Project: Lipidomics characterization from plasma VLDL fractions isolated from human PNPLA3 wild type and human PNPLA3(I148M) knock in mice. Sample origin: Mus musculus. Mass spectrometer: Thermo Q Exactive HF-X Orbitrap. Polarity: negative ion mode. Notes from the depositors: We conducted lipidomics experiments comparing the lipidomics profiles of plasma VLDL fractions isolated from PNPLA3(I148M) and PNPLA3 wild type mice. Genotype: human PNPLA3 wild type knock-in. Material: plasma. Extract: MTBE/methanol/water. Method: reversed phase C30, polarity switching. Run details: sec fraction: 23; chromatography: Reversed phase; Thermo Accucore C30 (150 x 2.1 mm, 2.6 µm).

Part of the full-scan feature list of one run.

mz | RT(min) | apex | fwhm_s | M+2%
367.1355 | 9.53 | 6.7e4 | 6 | -
658.8203 | 9.55 | 6.8e4 | 16 | -
343.1241 | 9.55 | 6.8e4 | 39 | -
415.9248 | 9.58 | 5.6e4 | 10 | -
219.0984 | 9.59 | 7.6e4 | 28 | -
484.9549 | 9.61 | 9.8e4 | 50 | -
245.9890 | 9.61 | 5.8e4 | 7 | -
339.9045 | 9.64 | 6.7e4 | 10 | -
330.1120 | 9.67 | 7.0e4 | 10 | -
688.9584 | 9.67 | 5.7e4 | 8 | -
250.1592 | 9.68 | 1.1e5 | 87 | -
359.1081 | 9.68 | 1.0e5 | 12 | -
253.1448 | 9.71 | 6.3e4 | 7 | -
249.9640 | 9.73 | 8.9e4 | 25 | -
247.7959 | 9.73 | 8.8e4 | 33 | -
267.0679 | 9.73 | 8.8e4 | 11 | -
311.1692 | 9.73 | 7.7e4 | 32 | -
610.8425 | 9.73 | 7.6e4 | 15 | -
317.0966 | 9.73 | 6.3e4 | 9 | -
582.9091 | 9.74 | 6.4e4 | 13 | -
814.6020 | 9.75 | 7.4e4 | 18 | -
458.8947 | 9.75 | 5.3e4 | 5 | -
248.9370 | 9.77 | 1.5e5 | 12 | -
249.1166 | 9.77 | 1.1e5 | 30 | -
314.9094 | 9.77 | 8.8e4 | 16 | -
256.9553 | 9.78 | 8.4e4 | 10 | -
243.0606 | 9.78 | 7.1e4 | 14 | -
249.2145 | 9.78 | 6.6e4 | 6 | -
756.9456 | 9.80 | 5.8e4 | 22 | -
456.8978 | 9.80 | 5.2e4 | 6 | -
248.8323 | 9.81 | 7.5e4 | 8 | -
640.8099 | 9.81 | 7.4e4 | 23 | -
244.1138 | 9.83 | 8.3e4 | 47 | -
467.9482 | 9.83 | 5.8e4 | 9 | -
224.8167 | 9.84 | 1.4e5 | 36 | -
249.0097 | 9.86 | 1.4e5 | 9 | -
294.9538 | 9.89 | 1.0e5 | 19 | -
236.9298 | 9.89 | 9.4e4 | 7 | -
253.1447 | 9.89 | 6.2e4 | 8 | -
325.1843 | 9.92 | 9.4e4 | 23 | -
243.0604 | 9.92 | 6.2e4 | 7 | -
362.8759 | 9.93 | 5.2e4 | 18 | -
343.1240 | 9.95 | 7.8e4 | 11 | -
456.8981 | 9.96 | 5.8e4 | 4 | -
688.9579 | 9.96 | 5.7e4 | 12 | -
346.9974 | 9.98 | 1.1e5 | 23 | -
249.9638 | 9.99 | 7.5e4 | 4 | -
458.8945 | 9.99 | 5.1e4 | 7 | -
350.8676 | 10.04 | 1.9e5 | 10 | -
403.0932 | 10.05 | 7.8e4 | 23 | -
310.9312 | 10.06 | 2.5e5 | 19 | -
446.9062 | 10.06 | 1.5e5 | 13 | -
414.9850 | 10.06 | 5.6e4 | 15 | -
249.9632 | 10.08 | 8.2e4 | 14 | -
399.9598 | 10.09 | 7.6e4 | 19 | -
304.9143 | 10.11 | 8.3e4 | 25 | -
735.5829 | 10.11 | 7.3e4 | 19 | -
384.9484 | 10.12 | 7.7e4 | 37 | -
552.9423 | 10.12 | 7.1e4 | 35 | -
367.1347 | 10.12 | 6.8e4 | 4 | -
249.1181 | 10.14 | 1.2e5 | 54 | -
230.0414 | 10.14 | 6.0e4 | 27 | -
610.8422 | 10.15 | 8.6e4 | 5 | -
325.1844 | 10.15 | 6.5e4 | 13 | -
472.9356 | 10.15 | 6.2e4 | 21 | -
840.9461 | 10.15 | 5.8e4 | 4 | -
267.0680 | 10.18 | 7.8e4 | 42 | -
562.8740 | 10.18 | 7.7e4 | 9 | -
540.8578 | 10.20 | 9.4e4 | 70 | -
311.1693 | 10.20 | 8.9e4 | 8 | -
253.1447 | 10.20 | 7.9e4 | 12 | -
317.0966 | 10.20 | 7.5e4 | 10 | -
467.9478 | 10.20 | 6.5e4 | 14 | -
287.0696 | 10.21 | 7.0e4 | 9 | -
550.9448 | 10.21 | 6.9e4 | 17 | -
330.1118 | 10.23 | 9.2e4 | 27 | -
762.6020 | 10.24 | 6.1e4 | 17 | -
640.8102 | 10.26 | 8.9e4 | 40 | -
243.0604 | 10.26 | 7.1e4 | 14 | -
219.0984 | 10.26 | 7.0e4 | 14 | -
702.5881 | 10.27 | 1.6e5 | 34 | -
550.8806 | 10.27 | 9.9e4 | 37 | -
415.9247 | 10.27 | 6.6e4 | 4 | -
362.9415 | 10.29 | 1.1e5 | 55 | -
443.1515 | 10.29 | 5.7e4 | 11 | -
208.0494 | 10.30 | 5.0e4 | 11 | -
247.7960 | 10.33 | 1.1e5 | 43 | -
250.1591 | 10.33 | 1.1e5 | 39 | -
534.9319 | 10.33 | 7.2e4 | 12 | -
582.9085 | 10.33 | 5.8e4 | 9 | -
229.1079 | 10.33 | 5.1e4 | 6 | -
248.8300 | 10.35 | 1.1e5 | 18 | -
249.9640 | 10.36 | 9.8e4 | 19 | -
838.9476 | 10.36 | 7.0e4 | 5 | -
249.0143 | 10.39 | 1.1e5 | 7 | -
249.1149 | 10.39 | 8.0e4 | 7 | -
314.9092 | 10.39 | 6.9e4 | 12 | -
367.1351 | 10.39 | 6.7e4 | 31 | -
237.0757 | 10.43 | 6.3e4 | 8 | -
508.8939 | 10.43 | 5.7e4 | 10 | -
681.6158 | 10.45 | 7.5e4 | 18 | -
230.0416 | 10.45 | 5.8e4 | 5 | -
747.6166 | 10.46 | 8.1e4 | 20 | -
249.9638 | 10.48 | 1.0e5 | 10 | -
482.9575 | 10.49 | 7.6e4 | 31 | -
472.9360 | 10.49 | 7.6e4 | 12 | -
294.9538 | 10.51 | 7.9e4 | 22 | -
384.9484 | 10.51 | 7.7e4 | 9 | -
245.9889 | 10.51 | 6.5e4 | 5 | -
562.8746 | 10.52 | 7.6e4 | 4 | -
845.5891 | 10.55 | 8.1e4 | 6 | -
248.9366 | 10.57 | 1.6e5 | 9 | -
219.0984 | 10.57 | 5.6e4 | 5 | -
231.0481 | 10.58 | 7.2e4 | 19 | -
230.0413 | 10.58 | 6.0e4 | 4 | -
764.5512 | 10.60 | 8.7e4 | 4 | -
638.8122 | 10.60 | 6.2e4 | 8 | -
590.8980 | 10.60 | 6.1e4 | 10 | -
229.0083 | 10.60 | 6.0e4 | 15 | -
550.9446 | 10.60 | 5.6e4 | 11 | -
746.5544 | 10.61 | 1.0e5 | 15 | -
346.9974 | 10.64 | 1.1e5 | 28 | -
294.9537 | 10.64 | 9.3e4 | 12 | -
735.5821 | 10.64 | 6.1e4 | 5 | -
248.8274 | 10.65 | 1.0e5 | 12 | -
236.9299 | 10.65 | 7.6e4 | 16 | -
848.5450 | 10.65 | 7.1e4 | 8 | -
358.8990 | 10.67 | 1.8e5 | 6 | -
301.5254 | 10.67 | 7.6e4 | 57 | -
624.8596 | 10.67 | 6.6e4 | 15 | -
586.8383 | 10.67 | 5.2e4 | 4 | -
414.9854 | 10.68 | 5.6e4 | 6 | -
212.9877 | 10.68 | 5.0e4 | 8 | -
334.0263 | 10.70 | 7.2e4 | 17 | -
393.9432 | 10.70 | 7.0e4 | 17 | -
253.1448 | 10.70 | 6.4e4 | 15 | -
227.0279 | 10.71 | 5.6e4 | 7 | -
353.9547 | 10.73 | 1.2e5 | 52 | -
299.0978 | 10.73 | 1.2e5 | 26 | -
249.9638 | 10.73 | 8.9e4 | 21 | -
250.9805 | 10.73 | 7.6e4 | 19 | -
568.8929 | 10.76 | 9.6e4 | 19 | -
343.1241 | 10.76 | 8.9e4 | 37 | -
249.0100 | 10.77 | 2.0e5 | 13 | -
514.9212 | 10.77 | 6.0e4 | 16 | -
243.0605 | 10.79 | 6.8e4 | 24 | -
466.9445 | 10.79 | 6.0e4 | 18 | -
484.9546 | 10.80 | 1.4e5 | 11 | -
838.9483 | 10.80 | 8.2e4 | 25 | -
403.0930 | 10.82 | 6.5e4 | 7 | -
330.1120 | 10.86 | 9.1e4 | 40 | -
552.9425 | 10.88 | 7.8e4 | 38 | -
500.9066 | 10.88 | 7.2e4 | 51 | -
243.0606 | 10.89 | 7.1e4 | 6 | -
311.1693 | 10.91 | 7.8e4 | 32 | -
384.9484 | 10.92 | 7.3e4 | 35 | -
304.9143 | 10.92 | 6.6e4 | 6 | -
640.8095 | 10.92 | 6.4e4 | 6 | -
472.9359 | 10.92 | 6.2e4 | 11 | -
325.1844 | 10.93 | 1.0e5 | 44 | -
562.8744 | 10.93 | 8.9e4 | 14 | -
372.1275 | 10.96 | 8.5e4 | 11 | -
267.0678 | 10.96 | 7.1e4 | 5 | -
343.1239 | 10.98 | 9.0e4 | 31 | -
278.1108 | 10.99 | 5.8e4 | 6 | -
874.5607 | 11.01 | 1.3e5 | 13 | -
248.8284 | 11.01 | 1.1e5 | 15 | -
236.9299 | 11.01 | 8.5e4 | 7 | -
845.5898 | 11.01 | 7.5e4 | 12 | -
242.1765 | 11.02 | 1.3e5 | 35 | -
824.5456 | 11.02 | 1.2e5 | 11 | -
727.6004 | 11.02 | 8.8e4 | 29 | -
249.1198 | 11.02 | 8.0e4 | 9 | -
219.0984 | 11.02 | 7.3e4 | 9 | -
248.9370 | 11.04 | 2.0e5 | 15 | -
249.0233 | 11.04 | 1.5e5 | 48 | -
550.9447 | 11.04 | 5.2e4 | 7 | -
249.9640 | 11.05 | 8.9e4 | 18 | -
582.8814 | 11.07 | 6.1e4 | 7 | -
492.8561 | 11.10 | 5.0e4 | 13 | -
514.8936 | 11.13 | 1.2e5 | 34 | -
538.9261 | 11.13 | 9.1e4 | 6 | -
399.9602 | 11.14 | 6.1e4 | 20 | -
500.9064 | 11.14 | 5.7e4 | 20 | -
353.9547 | 11.17 | 1.2e5 | 42 | -
658.8187 | 11.17 | 6.1e4 | 9 | -
249.9640 | 11.19 | 9.4e4 | 11 | -
224.8152 | 11.20 | 1.4e5 | 18 | -
415.9251 | 11.20 | 5.4e4 | 6 | -
540.8579 | 11.21 | 8.7e4 | 25 | -
610.8420 | 11.23 | 7.1e4 | 24 | -
756.9452 | 11.23 | 7.0e4 | 16 | -
802.5523 | 11.23 | 5.0e4 | 4 | -
294.9538 | 11.24 | 1.1e5 | 47 | -
312.9110 | 11.26 | 2.5e5 | 4 | -
350.8675 | 11.26 | 2.1e5 | 4 | -
562.8739 | 11.26 | 1.3e5 | 4 | -
314.9090 | 11.26 | 1.1e5 | 6 | -
482.9574 | 11.26 | 6.5e4 | 9 | -
467.9480 | 11.26 | 5.6e4 | 9 | -
